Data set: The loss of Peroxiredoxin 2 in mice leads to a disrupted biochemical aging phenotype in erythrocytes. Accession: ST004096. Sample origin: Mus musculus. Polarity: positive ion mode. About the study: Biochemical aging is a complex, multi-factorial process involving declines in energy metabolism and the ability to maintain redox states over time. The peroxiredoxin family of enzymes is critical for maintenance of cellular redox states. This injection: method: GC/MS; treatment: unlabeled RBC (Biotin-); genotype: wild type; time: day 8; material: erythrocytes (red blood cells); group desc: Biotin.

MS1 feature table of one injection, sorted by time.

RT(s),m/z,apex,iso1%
1021,91.1,6.2e4,-
1021,401.2,7.8e4,-
1021,131.6,7.6e4,-
1022,429.2,2.1e5,-
1022,190.4,1.0e5,-
1022,103.0,7.7e4,-
1022,163.1,7.8e4,-
1023,176.7,6.6e4,-
1023,415.1,1.1e5,-
1023,146.3,1.2e5,-
1023,431.4,6.5e4,-
1023,119.1,1.1e5,-
1023,115.1,6.2e4,-
1024,356.1,6.9e4,-
1024,279.8,6.4e4,-
1024,210.3,8.5e4,-
1024,197.2,8.3e4,-
1024,340.5,7.9e4,-
1024,428.8,7.6e4,-
1025,72.4,2.9e5,-
1025,327.0,1.7e5,-
1025,59.0,1.0e5,-
1025,194.1,8.8e4,-
1025,267.2,1.9e5,-
1025,266.1,7.9e4,-
1025,268.1,7.3e4,-
1025,177.1,1.6e5,-
1025,355.3,1.4e5,-
1025,134.7,6.2e4,-
1025,130.9,7.3e4,-
1026,72.1,1.0e5,-
1026,195.1,6.9e4,19
1026,134.2,7.5e4,-
1026,280.3,1.6e5,-
1027,265.2,1.4e5,-
1027,119.0,8.2e4,-
1027,220.5,6.4e4,-
1027,205.5,1.9e5,-
1027,210.0,6.8e4,-
1027,339.3,6.4e4,-
1028,190.5,1.2e5,-
1028,131.1,8.4e4,-
1028,401.1,7.7e4,-
1028,81.0,7.1e4,-
1028,96.0,2.4e5,-
1028,192.2,1.2e5,-
1028,249.3,7.2e4,-
1028,97.0,6.4e4,-
1029,280.3,1.3e5,-
1029,146.4,1.1e5,-
1029,326.6,7.6e4,-
1029,279.3,7.3e4,-
1029,71.9,1.2e5,-
1029,266.6,1.1e5,-
1030,145.9,6.3e4,-
1030,59.1,9.8e4,-
1030,268.1,8.8e4,-
1030,204.6,7.9e4,-
1030,431.1,6.6e4,29
1030,325.0,2.1e5,-
1030,428.8,1.5e5,-
1031,219.2,1.0e5,-
1031,135.1,8.9e4,-
1031,356.3,7.1e4,-
1031,71.2,1.0e5,-
1031,146.4,9.7e4,-
1031,133.9,6.9e4,-
1031,280.4,1.7e5,-
1031,341.5,1.1e5,-
1031,194.1,7.9e4,-
1031,265.9,6.3e4,-
1032,251.1,8.6e4,-
1032,119.2,6.9e4,-
1032,221.3,1.3e5,-
1032,190.3,8.4e4,-
1032,145.8,7.5e4,-
1032,295.1,7.3e4,-
1032,194.8,7.2e4,-
1032,210.1,9.4e4,-
1033,59.1,9.1e4,-
1033,205.2,1.6e5,-
1033,340.2,8.1e4,-
1034,205.7,2.0e5,-
1034,146.0,6.6e4,-
1034,344.2,6.4e4,-
1034,197.4,6.4e4,-
1034,284.2,6.3e4,-
1034,96.9,9.0e4,-
1035,342.1,2.2e5,-
1035,355.1,1.9e5,-
1035,118.9,7.6e4,-
1035,354.8,1.0e5,-
1035,329.0,7.0e4,-
1035,279.3,6.8e4,-
1035,192.9,1.7e5,-
1035,280.4,1.6e5,-
1035,269.1,7.6e4,-
1035,398.8,6.5e4,-
1036,251.1,1.0e5,14
1036,179.0,6.2e4,-
1036,490.2,6.8e4,-
1036,264.4,6.4e4,-
1036,179.3,8.9e4,-
1036,162.9,6.6e4,-
1037,343.1,1.5e5,-
1037,146.6,1.9e5,-
1037,429.2,1.8e5,-
1037,415.1,1.1e5,-
1037,340.0,7.7e4,-
1037,66.1,6.4e4,-
1037,132.7,1.6e5,-
1037,204.0,6.9e4,-
1037,149.2,1.1e5,-
1038,253.1,8.3e4,-
1038,203.1,7.2e4,-
1038,205.6,1.3e5,-
1038,204.4,1.2e5,-
1038,284.1,6.4e4,-
1039,72.2,1.4e5,-
1039,163.1,7.2e4,-
1039,103.0,6.7e4,-
1039,325.2,1.7e5,-
1039,326.2,1.2e5,-
1039,239.1,6.9e4,-
1040,177.1,1.2e5,-
1040,190.7,2.1e5,-
1040,66.1,6.7e4,-
1040,355.3,1.5e5,-
1040,356.1,9.0e4,-
1040,197.2,7.4e4,-
1040,284.1,6.8e4,-
1041,221.5,6.5e4,-
1041,220.8,9.4e4,-
1041,430.2,8.1e4,-
1042,146.2,1.3e5,-
1042,132.2,7.6e4,-
1042,118.8,6.2e4,-
1042,279.4,8.8e4,-
1042,161.1,7.1e4,-
1042,327.9,7.8e4,-
1042,428.8,8.9e4,-
1042,266.2,8.3e4,-
1043,431.3,7.1e4,-
1043,340.3,1.3e5,-
1043,429.7,6.4e4,-
1043,220.2,7.3e4,-
1044,204.3,1.0e5,-
1044,194.1,8.4e4,-
1044,253.0,7.9e4,-
1044,195.0,6.9e4,-
1044,329.2,7.3e4,21
1044,118.9,6.2e4,-
1044,132.9,1.7e5,-
1044,210.2,7.5e4,-
1044,188.8,6.4e4,-
1045,95.7,2.0e5,-
1045,311.3,1.9e5,-
1045,268.1,9.0e4,-
1045,415.0,6.5e4,-
1045,356.2,8.1e4,-
1045,312.3,7.3e4,-
1045,131.1,6.6e4,-
1045,265.1,1.1e5,-
1045,311.0,7.3e4,-
1046,205.4,1.6e5,-
1046,192.2,1.4e5,-
1047,251.0,8.8e4,-
1047,117.2,6.4e4,-
1047,115.0,6.3e4,-
1047,430.2,1.1e5,-
1047,284.2,8.6e4,-
1047,264.7,7.4e4,-
1048,190.3,1.2e5,-
1048,253.0,6.3e4,-
1048,222.3,6.2e4,-
1048,401.1,7.2e4,-
1049,117.0,1.2e5,-
1049,251.1,8.7e4,23
1049,194.2,6.2e4,-
1049,179.2,6.8e4,-
1050,340.3,1.1e5,-
1050,87.1,8.0e4,-
1050,164.8,6.8e4,-
1050,95.7,1.1e5,-
1050,71.2,6.8e4,-
1051,146.6,2.6e5,-
1051,176.9,1.0e5,-
1051,190.6,1.4e5,-
1051,326.1,8.1e4,-
1051,146.2,9.3e4,-
1051,266.2,8.8e4,-
1051,221.1,2.0e5,-
1051,415.1,1.0e5,-
1051,131.1,8.8e4,-
1052,415.5,7.1e4,-
1052,205.3,1.5e5,-
1052,163.0,9.6e4,-
1052,59.1,8.6e4,-
1052,339.9,7.9e4,-
1052,55.1,7.7e4,-
1052,264.5,6.4e4,-
1052,416.2,6.3e4,-
1052,327.9,8.7e4,-
1053,356.1,8.6e4,-
1053,253.0,6.3e4,-
1053,190.1,6.3e4,-
1053,192.2,1.6e5,-
1053,132.3,7.2e4,-
1053,133.0,2.1e5,-
1053,194.3,9.6e4,-
1053,429.9,6.6e4,-
1053,313.2,6.4e4,-
1053,57.1,6.4e4,-
1053,279.5,7.2e4,-
1054,197.1,8.5e4,-
1054,340.2,7.1e4,-
1054,78.0,7.1e4,-
1054,179.1,8.7e4,-
1055,190.6,1.2e5,-
1055,280.3,1.7e5,-
1055,221.4,1.3e5,-
1055,149.1,1.0e5,-
1056,205.1,1.3e5,-
1056,103.0,8.6e4,-
1056,326.1,8.2e4,-
1056,177.3,6.6e4,-
1056,253.2,8.2e4,-
1056,132.2,6.9e4,-
1056,72.0,1.2e5,-
1056,415.0,9.3e4,-
1056,279.5,7.7e4,-
1056,251.1,8.0e4,-
1056,194.1,7.6e4,-
1056,284.2,6.7e4,-
1057,344.1,6.2e4,28
1057,429.2,1.9e5,-
1057,134.2,7.6e4,-
1058,222.3,7.1e4,-
1058,96.8,6.9e4,-
1058,67.1,6.8e4,-
1058,278.9,6.3e4,-
1058,326.0,9.3e4,-
1058,219.0,7.0e4,-
1058,95.5,8.3e4,-
1058,203.3,7.8e4,-
1058,475.1,6.8e4,-
1058,222.0,6.7e4,-
1058,251.2,9.0e4,-
1059,223.2,6.2e4,-
1059,328.1,6.2e4,-
1059,265.8,6.5e4,-
1059,343.5,7.0e4,-
1059,163.1,6.8e4,-
1059,81.2,6.6e4,-
1059,118.3,6.4e4,-
1059,146.2,1.0e5,-
1059,149.3,6.6e4,-
1060,78.0,7.8e4,-
1060,279.6,6.7e4,-
1060,135.1,1.2e5,-
1060,77.2,6.9e4,-
1060,190.7,2.1e5,-
1061,415.2,8.8e4,-
1061,431.2,7.4e4,-
1061,222.3,6.7e4,-
1061,295.2,6.6e4,-
1061,253.1,8.8e4,-
1061,210.2,7.9e4,-
1061,205.0,1.1e5,-
1061,115.0,7.1e4,-
1061,354.3,6.8e4,-
1061,284.4,6.2e4,-
1062,264.5,7.5e4,-
1062,72.2,1.2e5,-
1062,203.2,6.8e4,-
1062,205.7,1.3e5,-
1063,327.1,1.6e5,-
1063,132.3,7.1e4,-
1063,266.3,7.4e4,-
1064,249.1,1.2e5,-
1064,220.1,6.7e4,-
1064,223.0,6.4e4,-
1064,326.1,1.2e5,-
1064,176.7,8.2e4,-
1064,131.0,7.7e4,-
1064,179.0,6.3e4,-
1064,250.3,6.3e4,-
1065,280.2,1.6e5,-
1065,265.2,1.6e5,-
1065,251.0,8.4e4,-
1065,269.1,7.2e4,-
1065,59.2,1.0e5,-
1065,119.0,9.8e4,-
1065,204.3,6.8e4,-
1065,278.8,6.2e4,-
1065,342.1,1.9e5,-
1065,268.0,6.5e4,-
1066,204.9,1.5e5,-
1066,146.2,9.3e4,-
1066,340.4,7.7e4,-
1066,266.2,7.0e4,-
1066,145.2,6.2e4,-
1066,239.2,8.3e4,12
1066,132.6,7.8e4,-
1066,96.4,1.4e5,-
1066,327.9,6.6e4,-
1067,279.7,8.8e4,-
1067,205.8,1.6e5,-
1068,356.2,9.1e4,-
1068,132.4,1.1e5,-
1068,329.1,7.1e4,-
1068,339.8,1.1e5,-
1069,340.6,2.2e5,-
1069,354.6,8.0e4,-
1069,401.2,7.1e4,-
1070,149.1,1.0e5,-
1070,145.4,6.9e4,-
1070,204.8,2.0e5,-
1070,189.2,8.4e4,-
1070,325.0,1.8e5,-
1070,204.1,9.9e4,-
1070,203.4,8.2e4,-
1071,205.2,1.9e5,-
1071,146.4,1.2e5,-
1071,264.7,7.1e4,-
1071,279.6,6.5e4,-
1071,431.0,6.3e4,-
1071,210.2,9.0e4,-
1071,179.2,6.2e4,-
1071,195.2,7.7e4,-
1071,135.4,6.3e4,-
1072,279.9,7.7e4,-
1072,117.1,8.6e4,-
1072,119.0,7.8e4,-
1072,145.5,6.8e4,-
1073,72.1,1.4e5,-
1073,219.1,6.7e4,-
1074,253.0,6.6e4,-
1074,193.1,2.4e5,-
1074,103.0,7.0e4,-
1075,204.2,7.1e4,-
1075,398.9,8.9e4,-
1075,266.2,8.4e4,-
1075,326.7,1.2e5,-
1075,415.3,9.2e4,-
1075,95.4,7.4e4,-
1076,210.1,8.6e4,-
1076,77.1,8.3e4,-
1076,203.5,6.9e4,-
1076,222.3,7.1e4,-
1077,264.8,1.3e5,-
1079,205.8,2.6e5,-
1079,72.3,2.9e5,-
1079,194.1,7.8e4,-
1080,190.4,8.7e4,-
1080,252.3,6.8e4,-
1080,249.1,1.3e5,-
1081,146.5,1.3e5,-
1081,264.6,8.9e4,-
1081,71.8,7.8e4,-
